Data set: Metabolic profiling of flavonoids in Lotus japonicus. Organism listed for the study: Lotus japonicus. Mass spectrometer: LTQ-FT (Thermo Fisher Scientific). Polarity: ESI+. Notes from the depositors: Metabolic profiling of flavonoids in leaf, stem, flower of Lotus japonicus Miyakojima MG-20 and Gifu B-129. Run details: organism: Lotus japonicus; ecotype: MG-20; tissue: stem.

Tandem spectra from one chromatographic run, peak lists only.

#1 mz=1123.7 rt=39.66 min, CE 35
<x>863.5 864.6 898.5 994.6 995.6 996.7 1037.6 1038.6 1039.8 1061.7 1065.6 1066.6 1067.7 1095.5 1096.7 1105.6 1106.7 1107.6</x>
<i>3.0 1.1 2.2 6.6 4.6 1.4 3.4 3.2 1.1 1.6 100.0 62.4 22.4 3.6 2.0 23.1 18.2 6.1</i>

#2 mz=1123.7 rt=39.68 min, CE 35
<x>863.4 864.6 898.6 948.6 949.6 966.6 994.6 995.6 996.5 1037.5 1038.6 1061.6 1065.6 1066.6 1067.7 1095.5 1096.6 1105.7 1106.6 1107.7</x>
<i>2.4 1.2 1.7 1.1 1.3 1.2 6.4 5.6 1.2 2.8 1.8 1.1 100.0 57.1 16.3 3.4 2.4 23.3 15.3 5.8</i>

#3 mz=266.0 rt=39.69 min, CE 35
<x>249.1</x>
<i>100.0</i>

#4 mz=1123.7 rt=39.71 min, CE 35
<x>863.4 864.5 882.5 898.8 948.6 949.6 994.7 995.7 996.7 1037.6 1038.6 1039.6 1061.7 1065.7 1066.6 1067.7 1095.6 1096.6 1105.7 1106.7 1107.7</x>
<i>1.7 1.6 1.0 2.6 1.4 1.2 6.9 4.0 1.3 3.0 2.2 1.6 1.1 100.0 58.0 20.6 4.3 2.0 23.7 16.8 7.0</i>

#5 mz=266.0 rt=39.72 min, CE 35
<x>249.1</x>
<i>100.0</i>

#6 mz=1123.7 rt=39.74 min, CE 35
<x>863.4 864.5 898.5 948.6 949.7 994.6 995.6 996.6 1021.6 1037.6 1038.6 1061.7 1062.7 1065.7 1066.7 1067.6 1095.7 1096.6 1105.7 1106.7 1107.6</x>
<i>2.6 1.3 2.1 1.9 1.1 7.7 5.0 1.7 1.2 4.0 2.6 1.5 1.1 100.0 62.1 19.4 3.9 2.0 22.8 15.2 5.4</i>

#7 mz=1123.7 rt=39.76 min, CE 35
<x>863.5 864.5 881.6 898.5 948.8 994.6 995.6 1037.6 1038.5 1039.7 1061.6 1062.7 1065.6 1066.7 1067.6 1095.6 1096.8 1105.6 1106.6 1107.7</x>
<i>3.2 1.2 1.1 1.5 1.3 6.9 4.5 3.8 2.2 1.1 1.3 1.1 100.0 57.9 16.9 4.4 2.3 22.4 16.4 4.3</i>

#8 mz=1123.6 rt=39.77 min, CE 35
<x>863.4 864.6 898.6 948.6 994.6 995.5 996.2 1037.7 1038.7 1061.6 1065.6 1066.6 1067.7 1095.5 1096.7 1105.6 1106.7 1107.7</x>
<i>3.3 1.2 1.5 1.3 7.7 4.7 1.2 3.0 1.9 1.1 100.0 55.9 18.5 3.4 2.5 24.6 16.4 5.0</i>

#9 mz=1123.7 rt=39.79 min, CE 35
<x>863.4 864.4 898.5 948.6 949.6 994.5 995.5 996.6 1037.7 1038.6 1039.7 1061.6 1065.6 1066.6 1067.7 1095.6 1096.7 1105.6 1106.6 1107.7</x>
<i>2.1 1.4 1.6 1.1 1.1 6.8 4.9 1.2 3.6 2.1 1.1 1.4 100.0 64.6 17.0 5.2 2.5 24.6 15.4 6.0</i>

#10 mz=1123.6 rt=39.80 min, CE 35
<x>863.4 864.5 898.6 899.6 948.6 994.6 995.6 1037.7 1038.6 1061.6 1065.7 1066.6 1067.6 1095.6 1096.7 1105.7 1106.7 1107.7</x>
<i>2.4 1.8 2.0 1.1 1.0 7.1 4.6 3.6 1.6 1.4 100.0 57.7 18.5 3.0 2.4 23.3 14.9 4.1</i>

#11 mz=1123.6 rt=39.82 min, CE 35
<x>863.5 864.6 898.6 948.7 994.6 995.6 996.6 1037.6 1038.6 1061.8 1062.6 1065.6 1066.6 1067.7 1095.6 1096.8 1105.6 1106.7 1107.7</x>
<i>2.1 1.1 1.5 1.3 6.1 5.2 1.1 2.9 3.1 1.5 1.2 100.0 58.4 14.6 4.0 1.8 22.0 14.7 5.2</i>

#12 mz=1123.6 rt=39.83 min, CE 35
<x>863.5 864.4 898.5 899.8 948.6 994.6 995.6 996.6 1037.6 1038.7 1062.7 1065.6 1066.6 1067.6 1095.7 1096.9 1105.7 1106.7 1107.7</x>
<i>2.3 1.8 1.3 1.1 2.2 8.3 3.4 1.9 4.4 2.8 1.2 100.0 63.7 20.0 3.1 2.8 25.2 15.7 4.9</i>

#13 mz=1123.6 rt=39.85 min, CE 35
<x>863.6 864.5 881.9 898.7 948.5 994.6 995.5 1037.6 1038.6 1065.6 1066.7 1067.7 1095.5 1096.7 1105.7 1106.7 1107.8</x>
<i>1.3 1.2 1.1 2.2 1.1 7.7 3.2 3.2 3.3 100.0 60.4 14.2 2.6 1.2 24.1 13.6 4.1</i>

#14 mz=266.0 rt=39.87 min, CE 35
<x>249.0</x>
<i>100.0</i>

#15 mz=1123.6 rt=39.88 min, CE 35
<x>785.5 863.5 864.4 898.6 948.7 994.5 995.6 1037.7 1038.7 1061.7 1065.6 1066.6 1067.6 1095.6 1096.7 1105.6 1106.7 1107.7</x>
<i>1.0 2.0 1.6 2.0 1.1 8.0 3.9 4.1 2.7 1.4 100.0 62.9 21.1 3.3 2.0 21.6 14.3 4.9</i>

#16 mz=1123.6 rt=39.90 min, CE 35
<x>785.4 863.5 864.4 898.5 948.5 949.5 994.5 995.5 996.6 1037.7 1038.7 1061.6 1065.7 1066.7 1067.6 1095.5 1096.6 1105.6 1106.7 1107.7</x>
<i>1.2 2.4 1.7 1.9 1.0 1.1 6.0 4.2 1.1 2.8 2.2 1.2 100.0 59.1 18.2 3.2 2.2 23.9 13.7 4.5</i>

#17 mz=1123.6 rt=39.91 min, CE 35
<x>863.5 864.5 881.4 898.6 948.7 994.6 995.6 996.5 1037.6 1038.6 1061.4 1062.7 1065.6 1066.6 1067.7 1095.8 1096.7 1105.7 1106.7 1107.6</x>
<i>2.9 1.3 1.6 2.1 1.6 5.9 4.4 1.1 3.1 1.7 1.5 1.0 100.0 57.4 18.8 3.1 1.9 22.2 15.4 5.0</i>

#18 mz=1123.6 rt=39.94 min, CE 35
<x>863.6 864.4 898.7 948.6 949.8 994.6 995.6 996.6 1037.7 1038.7 1039.6 1061.6 1065.6 1066.6 1067.7 1095.6 1096.7 1105.6 1106.7 1107.7</x>
<i>2.5 1.7 1.4 2.0 1.0 8.4 3.9 1.6 3.4 2.4 1.1 1.3 100.0 60.8 18.9 2.8 2.3 23.9 14.5 4.9</i>

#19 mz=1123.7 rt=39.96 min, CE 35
<x>863.6 881.5 898.6 899.5 949.6 994.6 995.6 1037.7 1038.6 1039.7 1061.6 1065.6 1066.6 1067.7 1095.6 1096.7 1105.7 1106.7 1107.7</x>
<i>2.5 1.0 1.0 1.1 1.1 8.0 5.9 4.1 2.7 1.2 1.1 100.0 63.1 19.0 2.9 1.8 26.8 16.2 5.7</i>

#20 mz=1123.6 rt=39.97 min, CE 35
<x>863.5 898.5 948.5 949.7 994.7 995.7 996.7 1037.6 1038.6 1039.6 1061.8 1065.6 1066.6 1067.7 1095.7 1096.6 1105.6 1106.6 1107.7</x>
<i>2.1 2.0 1.5 1.2 8.7 5.1 1.2 4.4 2.0 1.1 1.2 100.0 61.5 18.1 2.9 1.1 24.1 15.6 4.8</i>

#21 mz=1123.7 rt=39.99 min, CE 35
<x>863.5 864.5 898.5 948.7 994.6 995.6 996.5 1037.6 1038.6 1065.6 1066.6 1067.7 1095.7 1096.6 1097.7 1105.6 1106.6 1107.6</x>
<i>2.7 2.2 2.0 1.5 7.9 4.5 1.1 2.6 3.1 100.0 65.6 17.9 3.4 2.8 1.1 22.2 15.2 5.5</i>

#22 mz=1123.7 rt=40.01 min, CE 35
<x>767.6 863.4 881.4 882.6 898.5 899.6 948.6 994.6 995.6 996.7 1037.6 1038.6 1061.6 1065.6 1066.7 1067.7 1095.7 1096.7 1097.7 1105.7 1106.6 1107.6</x>
<i>1.2 2.0 1.3 1.2 2.6 1.2 1.4 8.3 4.2 1.4 2.9 1.7 1.6 100.0 61.9 18.7 4.5 2.6 1.0 22.0 13.3 5.9</i>

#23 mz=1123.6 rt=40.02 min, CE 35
<x>863.5 864.5 898.5 948.6 994.6 995.6 996.6 1037.8 1038.8 1065.6 1066.6 1067.6 1095.7 1096.7 1105.6 1106.6 1107.7</x>
<i>2.8 1.6 1.6 1.1 6.5 3.8 2.3 4.0 2.2 100.0 59.2 18.2 3.6 2.3 23.3 17.4 5.0</i>

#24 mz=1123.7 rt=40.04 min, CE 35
<x>785.6 863.5 864.6 898.6 948.6 994.5 995.6 1037.7 1038.6 1039.8 1061.7 1062.8 1065.6 1066.6 1067.7 1095.5 1096.6 1097.6 1105.7 1106.7 1107.6</x>
<i>1.0 2.3 1.0 2.5 1.3 7.5 4.5 3.7 2.6 1.2 1.7 1.2 100.0 59.8 18.0 3.3 2.4 1.2 24.3 14.4 4.8</i>

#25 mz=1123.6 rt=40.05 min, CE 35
<x>863.6 864.7 898.6 899.6 948.6 994.6 995.7 1037.6 1038.6 1061.6 1062.6 1065.6 1066.7 1067.7 1095.6 1096.5 1105.6 1106.7 1107.7</x>
<i>3.3 1.9 1.1 1.3 1.4 6.8 3.0 3.4 1.7 1.1 1.1 100.0 60.1 14.8 4.6 2.2 25.3 12.5 5.1</i>

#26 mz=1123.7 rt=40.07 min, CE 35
<x>863.5 864.5 898.5 994.6 995.6 996.7 1037.6 1038.6 1061.7 1065.6 1066.6 1067.7 1095.7 1096.7 1105.6 1106.7 1107.8</x>
<i>2.7 1.1 2.1 6.9 4.4 1.3 3.7 3.4 1.1 100.0 57.7 16.4 2.9 2.1 21.4 14.3 3.9</i>

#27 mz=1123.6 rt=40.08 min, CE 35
<x>863.5 864.5 898.6 899.6 948.6 994.6 995.6 996.7 1037.7 1038.7 1061.7 1062.8 1065.6 1066.6 1067.8 1095.6 1096.7 1105.7 1106.7 1107.7</x>
<i>1.7 1.2 1.6 1.0 1.4 8.4 3.4 1.4 3.7 2.1 1.5 1.0 100.0 60.4 15.3 3.5 2.8 24.5 16.1 4.0</i>

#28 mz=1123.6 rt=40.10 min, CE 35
<x>863.4 864.6 898.5 899.6 911.6 948.5 994.6 995.6 996.6 1037.6 1038.6 1061.7 1062.7 1065.6 1066.6 1067.6 1095.5 1096.6 1105.6 1106.6 1107.6</x>
<i>2.4 2.5 1.5 1.0 1.2 1.3 6.5 4.6 1.6 3.5 1.9 1.6 1.1 100.0 68.6 20.2 3.1 1.6 24.7 15.8 5.3</i>

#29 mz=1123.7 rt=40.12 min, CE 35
<x>863.5 864.6 898.5 948.6 949.7 994.5 995.5 996.6 1037.7 1038.7 1061.7 1062.7 1065.6 1066.6 1067.7 1095.7 1096.7 1105.6 1106.6 1107.7</x>
<i>2.0 1.1 1.4 1.1 1.1 6.6 4.3 1.3 4.8 2.1 1.4 1.3 100.0 64.9 21.9 3.2 2.4 25.4 15.3 6.0</i>

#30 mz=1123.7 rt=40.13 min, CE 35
<x>863.4 864.5 898.5 994.6 995.7 996.6 1037.7 1038.6 1065.6 1066.6 1067.6 1095.8 1096.7 1097.7 1105.6 1106.7 1107.7</x>
<i>2.9 1.5 2.4 8.9 3.7 1.1 4.6 2.1 100.0 63.1 22.6 3.4 1.8 1.0 25.0 17.4 4.5</i>
